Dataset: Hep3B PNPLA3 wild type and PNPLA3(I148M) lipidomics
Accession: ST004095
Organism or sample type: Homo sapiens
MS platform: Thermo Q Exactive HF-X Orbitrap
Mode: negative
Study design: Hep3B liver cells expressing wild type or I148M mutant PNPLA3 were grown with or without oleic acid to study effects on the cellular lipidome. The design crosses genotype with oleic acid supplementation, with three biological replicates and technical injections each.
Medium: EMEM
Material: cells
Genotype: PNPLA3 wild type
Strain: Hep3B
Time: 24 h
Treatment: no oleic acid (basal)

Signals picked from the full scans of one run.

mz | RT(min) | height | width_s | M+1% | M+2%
379.2127 | 1.11 | 5.9e4 | 9 | - | -
281.0820 | 1.11 | 4.7e4 | 8 | - | -
297.1706 | 1.11 | 3.8e4 | 11 | - | -
333.2072 | 1.12 | 2.9e5 | 11 | 28 | -
253.0504 | 1.12 | 1.8e5 | 8 | 26 | 57
335.2228 | 1.12 | 1.2e5 | 9 | 21 | -
407.1686 | 1.12 | 6.4e4 | 10 | - | -
221.1544 | 1.12 | 5.7e4 | 9 | - | -
579.0674 | 1.12 | 4.0e4 | 10 | - | -
212.8814 | 1.14 | 1.8e5 | 15 | - | -
297.1529 | 1.15 | 2.5e5 | 8 | 15 | -
383.0385 | 1.15 | 2.0e5 | 8 | - | -
236.1052 | 1.15 | 8.1e4 | 9 | - | -
236.1415 | 1.15 | 4.3e4 | 17 | - | -
226.8010 | 1.15 | 3.8e4 | 18 | - | -
294.1794 | 1.17 | 7.8e4 | 10 | - | -
239.1286 | 1.18 | 1.6e5 | 9 | 15 | -
239.0717 | 1.18 | 5.3e4 | 12 | - | -
356.0753 | 1.20 | 1.3e5 | 8 | 17 | -
254.0458 | 1.21 | 3.7e4 | 7 | - | -
387.2865 | 1.23 | 1.4e5 | 8 | 28 | -
308.0751 | 1.24 | 8.6e4 | 9 | 19 | -
293.1396 | 1.33 | 7.1e4 | 11 | 18 | -
353.2004 | 1.34 | 2.2e5 | 7 | 20 | 6
388.1556 | 1.34 | 1.4e5 | 11 | - | -
278.1398 | 1.34 | 4.0e4 | 11 | - | -
433.1404 | 1.36 | 2.7e5 | 6 | 25 | 6
277.1843 | 1.36 | 8.8e4 | 19 | 15 | -
397.2264 | 1.37 | 1.1e5 | 9 | - | -
335.2229 | 1.41 | 1.3e5 | 9 | 21 | -
441.2527 | 1.41 | 5.6e4 | 9 | - | -
280.1555 | 1.41 | 5.2e4 | 11 | 21 | -
502.1486 | 1.42 | 6.9e4 | 11 | - | -
325.1843 | 1.50 | 3.6e5 | 16 | 20 | 5
586.3154 | 1.52 | 8.1e4 | 9 | 34 | -
291.2001 | 1.55 | 7.9e4 | 14 | 19 | -
498.2628 | 1.56 | 1.3e5 | 7 | 27 | -
619.2893 | 1.56 | 6.5e4 | 6 | 39 | -
481.2573 | 1.58 | 4.4e4 | 9 | - | -
415.3178 | 1.61 | 5.1e4 | 6 | 24 | -
